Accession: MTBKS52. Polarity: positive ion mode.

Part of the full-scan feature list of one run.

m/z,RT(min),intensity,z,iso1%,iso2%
111.978,11.11,1.4e1,-,-,-
165.991,11.12,1.2e1,-,-,-
144.990,11.12,8.1e0,-,-,-
140.994,11.13,1.5e1,-,-,-
141.967,11.14,6.4e1,-,-,-
158.010,11.15,1.2e1,-,-,-
169.983,11.15,8.1e0,-,-,-
559.181,11.15,3.4e1,-,-,-
469.248,11.16,4.8e1,-,-,-
558.188,11.16,3.9e1,-,-,-
561.186,11.16,3.0e1,-,-,-
560.186,11.16,2.1e1,-,-,-
528.260,11.16,1.2e1,-,-,-
527.243,11.17,4.7e1,-,-,-
101.072,11.17,1.1e1,-,-,-
110.020,11.20,4.2e1,-,-,-
469.136,11.20,1.6e1,-,-,-
111.981,11.20,1.6e1,-,-,-
241.893,11.21,2.2e1,-,-,-
141.963,11.22,5.6e1,-,-,-
337.283,11.22,4.3e1,-,-,-
241.883,11.22,1.6e1,-,-,-
144.983,11.22,1.0e1,-,-,-
410.197,11.23,1.0e1,-,-,-
128.954,11.24,3.5e1,-,-,-
335.167,11.26,1.3e1,-,-,-
542.335,11.26,1.9e1,-,-,-
521.538,11.26,8.6e0,-,-,-
145.937,11.27,1.2e1,-,-,-
258.898,11.31,9.1e0,-,-,-
113.016,11.31,1.9e1,-,-,-
149.029,11.31,1.1e1,-,-,-
632.211,11.32,5.0e1,-,-,-
637.207,11.32,3.8e1,1,35,-
102.094,11.32,9.1e0,-,-,-
580.304,11.33,6.1e1,1,47,-
596.321,11.33,3.0e1,-,-,-
633.222,11.34,5.9e1,-,-,-
561.280,11.34,4.7e1,-,-,-
261.229,11.34,3.9e1,-,-,-
601.272,11.34,2.8e1,-,-,-
569.242,11.34,1.0e1,-,-,-
130.009,11.34,9.4e0,-,-,-
537.309,11.35,4.2e1,-,-,-
335.271,11.35,3.3e1,-,-,-
636.209,11.35,1.8e1,-,-,-
617.251,11.35,1.4e1,-,-,-
497.320,11.36,4.8e1,-,-,-
354.286,11.36,3.5e1,-,-,-
532.358,11.36,2.5e1,-,-,-
117.961,11.36,1.6e1,-,-,-
171.997,11.36,9.1e0,-,-,-
128.957,11.37,3.2e1,-,-,-
114.972,11.37,9.7e0,-,-,-
165.993,11.38,1.3e1,-,-,-
139.992,11.41,4.1e1,-,-,-
142.990,11.41,1.1e1,-,-,-
110.519,11.41,9.1e0,-,-,-
184.989,11.42,2.9e1,-,-,-
130.970,11.42,2.8e1,-,-,-
100.013,11.42,1.4e1,-,-,-
115.969,11.43,2.8e1,-,-,-
112.523,11.45,1.4e1,-,-,-
158.007,11.46,1.4e1,-,-,-
392.187,11.48,1.2e1,-,-,-
114.017,11.48,9.1e0,-,-,-
527.247,11.48,4.5e1,-,-,-
111.521,11.48,3.3e1,-,-,-
130.969,11.50,2.7e1,-,-,-
1009.526,11.50,1.9e1,-,-,-
140.998,11.50,1.7e1,-,-,-
101.074,11.50,1.5e1,-,-,-
100.012,11.50,1.1e1,-,-,-
144.983,11.50,1.0e1,-,-,-
410.210,11.50,8.1e0,-,-,-
169.981,11.50,8.1e0,-,-,-
139.989,11.51,3.4e1,-,-,-
566.200,11.51,1.2e1,-,-,-
186.967,11.52,3.6e1,-,-,-
507.289,11.53,5.5e1,-,-,-
505.263,11.53,5.3e1,-,-,-
452.254,11.53,5.1e1,-,-,-
508.299,11.53,1.6e1,-,-,-
529.253,11.53,2.4e1,-,-,-
619.279,11.53,1.7e1,-,-,-
102.091,11.53,1.0e1,-,-,-
184.986,11.56,2.5e1,-,-,-
532.355,11.59,5.6e1,-,-,-
111.525,11.59,2.9e1,-,-,-
573.244,11.59,9.1e0,-,-,-
143.962,11.59,2.5e1,-,-,-
406.187,11.59,9.1e0,-,-,-
553.299,11.59,8.1e0,-,-,-
261.228,11.60,6.5e1,-,-,-
568.240,11.60,3.8e1,-,-,-
635.210,11.60,3.4e1,-,-,-
560.389,11.60,2.5e1,-,-,-
543.287,11.60,1.9e1,-,-,-
533.369,11.61,1.8e1,-,-,-
596.325,11.61,1.5e1,-,-,-
112.520,11.62,1.7e1,-,-,-
169.989,11.63,1.3e1,-,-,-
139.991,11.64,4.1e1,-,-,-
101.072,11.64,1.6e1,-,-,-
186.968,11.65,3.7e1,-,-,-
142.985,11.67,1.6e1,-,-,-
159.971,11.67,1.2e1,-,-,-
111.523,11.68,3.2e1,-,-,-
154.994,11.68,2.0e1,-,-,-
141.966,11.70,6.4e1,-,-,-
143.964,11.70,3.2e1,-,-,-
100.014,11.70,1.4e1,-,-,-
139.995,11.72,3.9e1,-,-,-
128.956,11.73,2.7e1,-,-,-
654.250,11.73,9.1e0,-,-,-
130.009,11.73,8.1e0,-,-,-
597.316,11.74,5.0e1,-,-,-
117.961,11.74,1.4e1,-,-,-
144.984,11.74,9.2e0,-,-,-
243.890,11.75,1.7e1,-,-,-
115.965,11.75,2.6e1,-,-,-
523.303,11.76,2.7e1,-,-,-
138.979,11.76,8.3e0,-,-,-
184.991,11.77,4.2e1,-,-,-
241.890,11.79,2.3e1,-,-,-
137.971,11.80,1.1e1,-,-,-
201.010,11.80,8.1e0,-,-,-
366.385,11.81,1.8e1,-,-,-
114.019,11.81,1.0e1,-,-,-
110.021,11.81,4.2e1,-,-,-
140.997,11.82,2.2e1,-,-,-
101.073,11.82,1.4e1,-,-,-
792.601,11.82,1.2e1,-,-,-
141.966,11.83,5.9e1,-,-,-
153.986,11.83,9.1e0,-,-,-
130.973,11.84,1.9e1,-,-,-
142.990,11.84,8.8e0,-,-,-
748.550,11.86,2.1e1,-,-,-
117.964,11.86,1.6e1,-,-,-
223.995,11.86,1.3e1,-,-,-
112.957,11.86,9.1e0,-,-,-
496.350,11.87,6.0e1,-,-,-
186.972,11.87,3.6e1,-,-,-
100.015,11.88,1.7e1,-,-,-
165.990,11.88,1.2e1,-,-,-
115.971,11.90,2.5e1,-,-,-
258.909,11.90,9.1e0,-,-,-
111.521,11.91,3.9e1,-,-,-
704.531,11.91,2.1e1,-,-,-
660.503,11.93,2.4e1,1,31,-
489.269,11.94,5.3e1,-,-,-
465.270,11.94,1.4e1,-,-,-
125.968,11.94,9.1e0,-,-,-
529.283,11.94,9.1e0,-,-,-
616.480,11.95,3.8e1,-,-,-
115.968,11.95,3.3e1,-,-,-
336.280,11.95,2.9e1,-,-,-
261.226,11.95,2.1e1,-,-,-
253.057,11.95,1.7e1,-,-,-
367.373,11.96,1.1e1,-,-,-
169.983,11.96,9.8e0,-,-,-
111.522,11.97,3.3e1,-,-,-
600.478,11.97,1.3e1,-,-,-
349.294,11.97,1.0e1,-,-,-
143.965,11.97,4.2e1,-,-,-
112.520,11.97,2.4e1,-,-,-
572.448,11.98,6.3e1,1,36,-
142.993,11.98,1.3e1,-,-,-
529.415,11.99,2.9e1,-,-,-
433.236,11.99,2.5e1,-,-,-
141.963,12.00,6.2e1,-,-,-
542.443,12.00,2.5e1,-,-,-
100.011,12.00,1.6e1,-,-,-
102.094,12.00,1.2e1,-,-,-
322.299,12.01,1.9e1,-,-,-
247.233,12.01,1.4e1,-,-,-
498.421,12.02,4.1e1,-,-,-
533.373,12.02,2.9e1,-,-,-
101.074,12.02,1.4e1,-,-,-
437.364,12.02,1.1e1,-,-,-
489.353,12.03,5.7e1,-,-,-
113.969,12.03,5.5e1,-,-,-
467.366,12.03,5.5e1,-,-,-
322.309,12.03,3.2e1,-,-,-
151.101,12.03,1.6e1,-,-,-
137.965,12.03,1.0e1,-,-,-
461.299,12.05,9.1e0,-,-,-
158.966,12.06,5.6e1,-,-,-
415.317,12.06,2.7e1,-,-,-
411.357,12.06,2.3e1,-,-,-
101.014,12.06,1.0e1,-,-,-
111.521,12.07,3.9e1,-,-,-
367.330,12.07,2.3e1,-,-,-
113.016,12.07,1.9e1,-,-,-
117.963,12.07,1.4e1,-,-,-
140.958,12.07,8.6e0,-,-,-
381.348,12.08,3.7e1,-,-,-
130.967,12.08,1.4e1,-,-,-
113.021,12.08,2.9e1,-,-,-
417.269,12.08,1.2e1,-,-,-
186.967,12.09,3.8e1,-,-,-
101.070,12.09,1.0e1,-,-,-
415.308,12.12,4.2e1,-,-,-
371.281,12.12,2.7e1,-,-,-
436.298,12.12,1.6e1,-,-,-
102.092,12.12,9.1e0,-,-,-
130.009,12.12,8.1e0,-,-,-
153.958,12.12,8.1e0,-,-,-
141.963,12.13,5.8e1,-,-,-
130.975,12.13,1.6e1,-,-,-
620.439,12.13,9.9e0,-,-,-
114.968,12.13,8.1e0,-,-,-
394.357,12.13,2.5e1,-,-,-
125.967,12.15,1.0e1,-,-,-
159.966,12.15,8.6e0,-,-,-
277.187,12.17,4.1e1,-,-,-
459.353,12.17,1.2e1,-,-,-
349.300,12.18,2.6e1,-,-,-
155.002,12.18,1.7e1,-,-,-
100.511,12.19,4.8e1,-,-,-
371.285,12.19,2.6e1,1,38,-
350.327,12.19,1.9e1,-,-,-
580.306,12.19,1.9e1,-,-,-
223.998,12.19,1.4e1,-,-,-
145.959,12.20,1.9e1,-,-,-
125.972,12.20,1.1e1,-,-,-
178.995,12.20,8.1e0,-,-,-
597.317,12.21,1.9e1,-,-,-
516.385,12.21,1.0e1,-,-,-
335.271,12.23,2.6e1,-,-,-
579.299,12.24,4.3e1,-,-,-
305.279,12.24,9.1e0,-,-,-
393.327,12.24,9.1e0,-,-,-
113.967,12.24,4.9e1,-,-,-
184.991,12.24,4.3e1,-,-,-
154.995,12.24,1.4e1,-,-,-
165.994,12.25,2.0e1,-,-,-
100.014,12.25,1.4e1,-,-,-
101.507,12.25,1.4e1,-,-,-
458.353,12.25,9.1e0,-,-,-
524.379,12.26,1.5e1,-,-,-
114.017,12.26,9.4e0,-,-,-
415.304,12.27,1.7e1,-,-,-
112.965,12.28,9.6e0,-,-,-
101.512,12.30,1.2e1,-,-,-
366.376,12.31,2.7e1,-,-,-
512.420,12.31,9.1e0,-,-,-
100.964,12.31,9.1e0,-,-,-
100.011,12.33,1.2e1,-,-,-
184.988,12.34,4.6e1,-,-,-
113.967,12.34,4.2e1,-,-,-
130.971,12.35,2.4e1,-,-,-
410.350,12.35,1.0e1,-,-,-
102.032,12.35,9.1e0,-,-,-
241.891,12.36,2.3e1,-,-,-
139.993,12.37,6.2e1,-,-,-
141.965,12.37,5.6e1,-,-,-
140.999,12.38,3.7e1,-,-,-
143.961,12.39,3.5e1,-,-,-
101.072,12.39,2.1e1,-,-,-
243.896,12.39,1.9e1,-,-,-
101.009,12.39,1.1e1,-,-,-
125.966,12.40,9.1e0,-,-,-
149.961,12.40,9.1e0,-,-,-
102.507,12.41,9.1e0,-,-,-
143.964,12.41,3.4e1,-,-,-
141.001,12.41,2.0e1,-,-,-
111.979,12.41,1.4e1,-,-,-
100.016,12.42,1.8e1,-,-,-
371.298,12.44,9.2e0,-,-,-
258.913,12.44,8.1e0,-,-,-
600.477,12.45,1.1e1,-,-,-
114.016,12.46,1.4e1,-,-,-
130.969,12.46,2.3e1,-,-,-
101.014,12.46,8.1e0,-,-,-
179.000,12.46,8.1e0,-,-,-
138.978,12.47,1.5e1,-,-,-
169.982,12.50,1.2e1,-,-,-
100.509,12.51,5.3e1,-,-,-
140.999,12.51,3.2e1,-,-,-
130.972,12.52,1.3e1,-,-,-
101.508,12.52,1.3e1,-,-,-
139.993,12.52,5.7e1,-,-,-
184.988,12.52,4.6e1,-,-,-
142.991,12.52,1.9e1,-,-,-
156.997,12.52,1.2e1,-,-,-
112.961,12.52,1.2e1,-,-,-
366.378,12.53,1.8e1,-,-,-
143.963,12.54,3.7e1,-,-,-
144.987,12.54,1.3e1,-,-,-
178.991,12.54,9.1e0,-,-,-
284.921,12.55,1.1e1,-,-,-
556.455,12.56,1.6e1,-,-,-
517.371,12.56,1.5e1,-,-,-
153.971,12.57,8.1e0,-,-,-
100.014,12.57,2.0e1,-,-,-
149.028,12.58,4.5e1,-,-,-
165.988,12.58,1.9e1,-,-,-
158.966,12.60,4.2e1,-,-,-
112.521,12.61,3.1e1,-,-,-
241.894,12.61,2.7e1,-,-,-
517.376,12.61,1.4e1,-,-,-
125.973,12.61,1.2e1,-,-,-
165.991,12.62,2.1e1,-,-,-
140.996,12.63,3.1e1,-,-,-
141.963,12.64,5.4e1,-,-,-
117.960,12.64,1.3e1,-,-,-
380.355,12.64,9.1e0,-,-,-
473.349,12.65,2.0e1,-,-,-
114.016,12.65,1.0e1,-,-,-
600.500,12.65,8.1e0,-,-,-
182.978,12.66,3.4e1,-,-,-
468.407,12.68,3.2e1,-,-,-
473.359,12.68,2.7e1,-,-,-
128.957,12.68,1.9e1,-,-,-
313.911,12.69,1.0e1,-,-,-
100.016,12.71,1.4e1,-,-,-
517.376,12.71,9.1e0,-,-,-
429.324,12.72,3.4e1,-,-,-
245.877,12.72,1.4e1,-,-,-
101.511,12.73,1.2e1,-,-,-
112.966,12.73,9.1e0,-,-,-
115.968,12.74,4.2e1,-,-,-
407.357,12.74,1.5e1,-,-,-
178.992,12.74,8.1e0,-,-,-
243.887,12.75,2.9e1,-,-,-
101.072,12.76,1.6e1,-,-,-
184.991,12.77,4.7e1,-,-,-
241.888,12.77,2.5e1,-,-,-
114.972,12.77,8.1e0,-,-,-
366.360,12.79,1.1e1,-,-,-
112.518,12.80,2.6e1,-,-,-
424.374,12.80,2.2e1,-,-,-
101.011,12.80,1.0e1,-,-,-
117.967,12.81,1.6e1,-,-,-
158.969,12.82,4.2e1,-,-,-
182.976,12.82,3.4e1,-,-,-
469.412,12.82,9.1e0,-,-,-
429.331,12.84,3.6e1,-,-,-
408.376,12.85,1.8e1,-,-,-
100.014,12.85,1.7e1,-,-,-
143.965,12.85,4.8e1,-,-,-
125.969,12.85,1.4e1,-,-,-
258.897,12.85,1.0e1,-,-,-
101.074,12.86,1.7e1,-,-,-
169.983,12.86,8.1e0,-,-,-
113.967,12.88,5.4e1,-,-,-
385.300,12.90,2.8e1,-,-,-
335.268,12.90,2.0e1,-,-,-
145.960,12.91,2.5e1,-,-,-
101.508,12.91,1.4e1,-,-,-
184.989,12.92,5.2e1,-,-,-
128.957,12.92,1.9e1,-,-,-
137.971,12.92,1.4e1,-,-,-
185.996,12.92,9.0e0,-,-,-
115.965,12.93,3.2e1,-,-,-
489.273,12.93,1.9e1,-,-,-
243.887,12.94,2.8e1,-,-,-
117.965,12.94,1.4e1,-,-,-
140.961,12.94,1.3e1,-,-,-
130.966,12.94,8.4e0,-,-,-
562.209,12.96,1.0e1,-,-,-
179.001,12.96,9.1e0,-,-,-
509.300,12.96,4.3e1,-,-,-
341.287,12.96,8.1e0,-,-,-
165.991,12.97,1.8e1,-,-,-
364.352,12.97,1.3e1,-,-,-
452.404,12.97,9.1e0,-,-,-
141.968,12.98,5.8e1,-,-,-
565.230,12.98,1.8e1,-,-,-
468.397,12.98,1.0e1,-,-,-
140.999,12.99,3.7e1,-,-,-
491.299,12.99,2.5e1,-,-,-
128.954,12.99,2.0e1,-,-,-
125.967,12.99,1.2e1,-,-,-
138.978,12.99,1.1e1,-,-,-
143.965,13.00,5.0e1,-,-,-
144.990,13.00,1.5e1,-,-,-
159.971,13.00,1.1e1,-,-,-
223.997,13.01,2.0e1,-,-,-
154.976,13.01,1.9e1,-,-,-
473.277,13.01,1.5e1,-,-,-
340.365,13.03,5.2e1,-,-,-
142.997,13.03,2.1e1,-,-,-
125.971,13.03,1.4e1,-,-,-
319.296,13.04,9.6e0,-,-,-
115.968,13.06,3.9e1,-,-,-
429.326,13.06,1.3e1,-,-,-
241.893,13.10,3.2e1,-,-,-
380.346,13.10,1.1e1,-,-,-
340.367,13.11,5.1e1,1,30,-
141.002,13.11,2.5e1,-,-,-
142.994,13.11,2.0e1,-,-,-
125.968,13.11,1.2e1,-,-,-
590.438,13.12,1.2e1,-,-,-
156.988,13.12,1.2e1,-,-,-
178.996,13.13,1.1e1,-,-,-
114.020,13.13,1.1e1,-,-,-
184.992,13.14,5.2e1,-,-,-
101.966,13.14,8.1e0,-,-,-
